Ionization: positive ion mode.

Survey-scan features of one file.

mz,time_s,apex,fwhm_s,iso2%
805.073,636,9.1e3,1,-
763.050,636,8.2e3,2,-
395.756,636,7.8e3,2,-
606.557,636,7.5e3,3,-
384.785,636,7.4e3,2,-
339.289,636,7.4e3,2,-
786.071,636,6.8e3,1,-
450.733,636,6.8e3,2,-
423.771,636,6.7e3,2,-
346.259,636,6.3e3,1,-
744.051,636,6.0e3,1,-
799.677,636,5.8e3,1,-
264.268,636,5.7e3,2,-
445.823,636,5.5e3,2,-
223.987,636,5.4e3,10,-
544.337,636,5.4e3,2,-
736.588,636,5.4e3,2,-
700.529,636,5.0e3,1,-
773.061,636,4.6e3,1,-
492.344,636,4.4e3,2,-
549.485,636,4.4e3,3,-
349.819,636,4.3e3,2,-
242.913,637,1.4e4,4,-
143.979,637,1.3e4,2,-
577.517,637,1.1e4,3,-
394.748,637,1.0e4,2,-
471.722,637,9.3e3,2,-
370.245,637,8.8e3,3,-
655.566,637,8.7e3,2,-
625.517,637,8.7e3,2,-
846.498,637,8.0e3,1,-
599.501,637,5.7e3,3,-
433.804,637,5.2e3,3,-
472.233,637,4.9e3,3,-
462.824,637,4.8e3,2,-
925.508,637,4.4e3,3,-
335.168,637,1.3e4,2,-
407.757,637,1.3e4,3,-
289.888,637,1.1e4,2,-
299.890,637,1.0e4,3,-
601.521,637,9.7e3,3,-
420.763,637,9.4e3,2,-
434.304,637,7.0e3,3,-
265.900,637,6.5e3,8,-
286.889,637,6.4e3,3,-
432.763,637,6.1e3,1,-
378.209,637,5.5e3,2,-
202.893,637,4.7e3,5,-
173.931,637,4.6e3,2,-
359.166,637,4.5e3,3,-
466.217,637,3.5e3,2,-
246.861,637,1.1e4,3,-
369.350,637,1.1e4,4,-
167.985,637,9.3e3,4,-
285.892,637,4.7e3,4,-
463.257,637,4.6e3,3,-
420.258,637,3.8e3,2,-
466.714,637,3.4e3,2,-
129.952,638,9.2e3,25,-
254.915,638,7.2e3,3,-
951.422,638,6.9e3,1,-
135.992,638,6.8e3,4,-
435.312,638,3.9e3,1,-
264.873,638,3.8e3,3,-
388.256,638,3.8e3,3,-
348.824,638,3.6e3,18,-
977.433,638,3.6e3,1,-
220.862,638,2.4e3,3,-
261.891,638,1.2e4,2,-
303.884,638,1.0e4,7,-
943.395,638,7.7e3,2,-
186.955,638,7.4e3,7,-
279.859,638,6.9e3,3,-
108.961,638,6.9e3,6,-
213.887,638,4.9e3,2,-
296.860,638,4.6e3,3,-
290.920,638,3.4e3,4,-
293.857,638,3.0e3,3,-
179.986,638,2.3e3,9,-
133.926,638,1.4e4,3,-
225.911,638,1.2e4,3,-
184.002,638,1.2e4,11,-
99.512,638,7.9e3,6,-
155.974,638,7.3e3,7,-
294.865,638,6.2e3,4,-
148.087,638,6.0e3,5,-
238.943,638,5.1e3,4,-
117.958,638,4.3e3,6,-
201.974,638,4.1e3,6,-
359.819,638,3.6e3,3,-
266.935,638,3.0e3,4,-
190.107,638,2.9e3,2,-
111.019,638,2.0e3,3,-
261.888,639,1.1e4,5,-
277.856,639,1.0e4,3,-
91.504,639,9.7e3,6,-
163.097,639,8.6e3,8,-
136.462,639,6.2e3,7,-
184.985,639,4.6e3,5,-
100.510,639,4.0e3,6,-
72.937,639,4.0e3,23,-
154.003,639,3.9e3,17,-
295.866,639,3.6e3,4,-
127.457,639,3.5e3,6,-
197.915,639,3.4e3,4,-
69.994,639,2.9e3,3,-
298.870,639,2.8e3,3,-
209.938,639,2.3e3,2,-
91.008,639,2.2e3,5,-
253.835,639,2.2e3,3,-
382.791,639,2.1e3,3,-
98.511,639,1.3e4,13,-
127.967,639,9.6e3,3,-
165.112,639,7.7e3,5,-
90.007,639,6.0e3,12,-
156.986,639,5.6e3,6,-
280.887,639,3.8e3,3,-
88.509,639,3.4e3,9,-
339.903,639,2.9e3,2,-
278.894,639,9.1e3,7,-
90.009,639,6.3e3,3,-
194.151,639,5.8e3,4,-
262.919,639,3.8e3,7,-
147.971,639,3.5e3,5,-
252.971,639,3.3e3,12,-
175.534,639,3.3e3,25,-
199.975,639,3.1e3,2,-
204.967,639,3.0e3,5,-
227.942,639,2.9e3,4,-
118.064,640,1.1e4,9,-
149.955,640,7.5e3,7,-
149.081,640,5.7e3,6,-
245.914,640,4.6e3,8,-
195.991,640,4.5e3,8,-
476.762,640,2.0e3,3,-
125.082,640,9.2e3,7,-
61.007,640,6.8e3,8,-
226.952,640,3.3e3,2,-
365.827,640,3.2e3,9,-
392.814,641,1.4e4,8,-
209.943,641,2.2e3,10,-
215.921,641,5.0e3,3,-
56.965,641,3.6e3,14,-
227.945,641,2.7e3,4,-
167.548,641,3.4e3,12,-
270.915,641,2.0e3,7,-
360.850,642,3.6e3,4,-
73.531,642,3.3e3,9,-
203.917,642,2.2e3,8,-
465.752,642,2.0e3,19,-
237.907,642,7.0e3,9,-
244.946,642,5.9e3,11,-
82.014,642,5.2e3,13,-
173.929,642,4.3e3,16,-
241.995,642,3.3e3,4,-
211.953,642,3.2e3,16,-
332.850,642,2.6e3,5,-
385.900,642,2.4e3,8,-
272.933,642,7.2e3,5,-
148.976,642,7.1e3,16,-
449.780,642,2.8e3,11,-
315.879,642,2.7e3,12,-
461.798,642,2.5e3,9,-
217.994,642,2.4e3,4,-
233.965,642,2.4e3,9,-
218.908,642,2.3e3,2,-
236.939,642,7.4e3,26,-
372.870,642,4.5e3,12,-
321.895,642,3.0e3,21,-
338.901,642,2.9e3,19,-
477.771,642,2.7e3,9,-
304.894,642,2.5e3,3,-
229.139,642,2.3e3,12,-
410.828,642,2.1e3,3,-
257.975,643,5.1e3,13,-
325.870,643,3.9e3,9,-
349.851,643,2.4e3,11,-
410.826,643,2.2e3,13,-
461.805,643,2.0e3,4,-
366.898,643,2.0e3,6,-
231.904,643,5.1e3,2,-
282.903,643,3.6e3,4,-
199.979,643,3.0e3,2,-
298.879,643,2.8e3,14,-
170.979,643,2.3e3,13,-
131.971,644,7.6e3,37,-
226.955,644,3.8e3,5,-
297.874,644,7.6e3,9,-
168.023,644,3.0e3,12,-
227.942,644,2.3e3,3,-
243.922,645,4.0e3,18,-
332.856,645,2.3e3,3,-
304.890,645,2.2e3,2,-
217.997,646,2.6e3,3,-
279.910,646,2.1e3,2,-
332.851,646,2.2e3,9,-
304.892,647,2.6e3,3,-
169.045,648,4.6e3,26,-
231.898,648,4.2e3,8,-
256.941,648,3.1e3,4,-
261.891,648,4.8e3,4,-
302.926,649,4.8e3,28,-
288.916,649,4.8e3,3,-
226.955,649,2.7e3,21,-
279.910,649,2.6e3,2,-
264.873,649,2.2e3,18,-
157.463,649,2.1e3,21,-
339.068,649,2.0e3,43,-
404.814,649,2.0e3,12,-
259.895,650,1.4e4,7,-
199.976,650,4.0e3,17,-
320.828,651,3.6e3,24,-
193.928,651,2.0e3,7,-
177.950,651,5.2e3,8,-
304.895,651,2.4e3,2,-
156.987,651,2.1e3,3,-
334.870,652,5.7e3,17,-
285.892,652,3.6e3,14,-
407.832,652,2.9e3,8,-
321.900,652,2.8e3,4,-
318.898,652,6.8e3,21,-
216.089,652,2.3e3,3,-
210.935,653,2.3e3,22,-
155.990,653,6.1e3,24,-
246.861,653,5.6e3,14,-
279.910,654,2.9e3,4,-
423.805,654,2.5e3,14,-
277.863,655,3.7e3,6,-
243.919,655,3.1e3,3,-
234.949,655,4.1e3,4,-
239.966,655,3.3e3,3,-
218.974,655,6.5e3,22,-
152.994,655,5.2e3,33,-
323.878,655,3.6e3,31,-
278.932,655,3.1e3,3,-
259.892,656,1.2e4,2,-
261.898,656,4.1e3,2,-
193.929,656,2.1e3,9,-
180.989,656,2.0e3,20,-
288.920,657,3.1e3,3,-
193.923,657,2.1e3,3,-
166.469,657,3.1e3,23,-
190.965,657,3.0e3,35,-
407.829,657,2.4e3,11,-
304.889,657,2.2e3,7,-
142.969,658,7.8e3,2,-
295.880,658,3.8e3,31,-
274.951,658,2.9e3,4,-
145.955,658,3.2e3,26,-
146.978,658,5.1e3,9,-
297.875,658,2.5e3,2,-
355.042,659,2.1e3,8,-
211.952,659,2.0e3,3,-
305.899,660,6.9e3,36,-
336.909,660,6.0e3,31,-
294.907,660,2.0e3,27,-
194.152,660,1.1e4,40,-
77.039,660,8.3e3,1,-
100.112,660,6.9e3,1,-
280.097,660,6.3e3,3,-
368.847,660,6.2e3,1,-
187.929,660,3.7e3,1,-
216.952,660,3.4e3,2,-
307.904,660,4.1e3,44,-
341.888,660,2.5e3,15,-
441.814,660,2.1e3,28,-
257.979,661,4.4e3,3,-
352.880,661,3.3e3,21,-
252.958,661,2.9e3,4,-
291.928,661,2.4e3,4,-
274.958,661,2.8e3,3,-
275.892,661,2.3e3,2,-
285.892,661,2.0e3,3,-
290.940,662,3.6e3,4,-
243.922,662,2.6e3,31,-
234.946,662,3.9e3,13,-
156.989,662,2.8e3,33,-
216.083,663,2.6e3,6,-
355.038,663,2.5e3,2,-
142.963,663,8.3e3,4,-
257.975,663,4.7e3,3,-
184.000,663,3.3e3,31,-
291.928,665,2.4e3,3,-
236.942,665,5.3e3,2,-
246.864,665,2.4e3,4,-
252.958,665,2.4e3,2,-
220.166,666,2.1e3,2,-
274.958,666,2.6e3,3,-
275.888,666,2.1e3,3,-
272.933,667,2.8e3,2,-
278.932,667,3.4e3,4,-
220.169,668,2.3e3,3,-
236.939,668,5.6e3,9,-
239.969,669,2.7e3,4,-
216.083,670,2.6e3,5,-
354.920,670,4.1e3,41,-
239.962,670,2.3e3,3,-
111.968,670,5.3e3,3,-
169.044,670,3.6e3,11,-
129.952,670,3.4e3,3,-
111.983,671,4.9e3,5,-
215.924,671,2.0e3,2,-
195.958,672,6.5e3,49,-
279.907,672,4.1e3,17,-
144.998,672,3.6e3,5,-
239.966,672,2.4e3,2,-
291.963,672,2.3e3,3,-
211.953,672,2.0e3,32,-
219.896,673,4.0e3,17,-
220.166,674,2.5e3,1,-
257.975,674,6.0e3,2,-
234.943,675,2.6e3,5,-
220.169,675,2.7e3,2,-
325.915,676,4.2e3,55,-
247.891,676,3.1e3,13,-
169.048,676,3.7e3,3,-
130.015,676,3.6e3,8,-
231.904,676,2.8e3,13,-
111.968,677,4.1e3,1,-
266.882,680,2.1e3,3,-
219.005,680,5.9e3,23,-
111.968,680,3.8e3,5,-
216.086,680,2.9e3,3,-
274.961,681,3.5e3,4,-
239.966,681,2.8e3,9,-
278.935,682,3.6e3,22,-
254.997,682,5.5e3,61,-
278.932,683,3.1e3,4,-
259.895,684,2.4e3,10,-
257.975,685,8.2e3,11,-
239.962,685,2.6e3,3,-
275.987,686,2.1e3,9,-
220.166,686,3.0e3,3,-
266.882,687,2.3e3,5,-
260.922,687,3.8e3,3,-
169.044,687,4.1e3,12,-
357.076,688,3.0e3,30,-
241.995,688,2.2e3,5,-
231.904,689,2.8e3,7,-
100.113,690,9.2e3,1,-
231.909,690,8.7e3,3,-
350.835,690,8.1e3,1,-
280.098,690,7.6e3,2,-
368.844,690,5.3e3,1,-
428.003,690,4.3e3,2,-
192.941,690,3.9e3,2,-
135.119,690,3.4e3,2,-
216.950,690,3.0e3,5,-
482.825,690,2.1e3,2,-
236.939,690,4.8e3,8,-
216.083,690,2.8e3,4,-
278.935,691,3.2e3,6,-
217.994,691,2.8e3,3,-
165.047,692,3.3e3,4,-
216.086,692,2.7e3,6,-
219.896,692,3.0e3,2,-
184.005,693,2.4e3,2,-
219.899,693,3.3e3,3,-
239.966,693,3.3e3,10,-
231.904,694,3.0e3,5,-
276.895,694,2.4e3,8,-
257.979,694,9.3e3,7,-
255.945,695,8.8e3,2,-
241.995,695,2.1e3,4,-
409.865,695,2.1e3,41,-
272.933,695,3.2e3,31,-
282.903,696,2.2e3,13,-
220.166,696,3.0e3,1,-
155.976,696,2.7e3,9,-
167.549,696,2.1e3,19,-
219.896,696,2.8e3,12,-
278.932,697,3.1e3,3,-
216.083,697,2.8e3,5,-
255.942,698,9.1e3,4,-
236.939,698,4.1e3,3,-
257.975,698,9.3e3,3,-
184.001,698,2.4e3,19,-
239.962,698,3.0e3,7,-
275.987,699,2.3e3,8,-
236.936,699,4.1e3,3,-
220.166,699,3.3e3,6,-
216.086,700,2.8e3,2,-
255.945,700,8.7e3,4,-
217.994,700,2.5e3,3,-
279.907,700,4.5e3,25,-
241.995,701,2.2e3,2,-
236.936,703,3.9e3,3,-
274.961,703,3.7e3,15,-
216.086,703,2.8e3,3,-
257.975,704,9.7e3,4,-
216.089,704,3.1e3,3,-
282.903,704,2.1e3,3,-
169.048,704,3.6e3,4,-
211.955,704,2.0e3,6,-
276.895,704,2.1e3,12,-
220.169,705,3.5e3,7,-
155.975,705,2.4e3,5,-
357.076,706,3.5e3,14,-
219.008,707,4.3e3,3,-
255.945,707,8.7e3,5,-
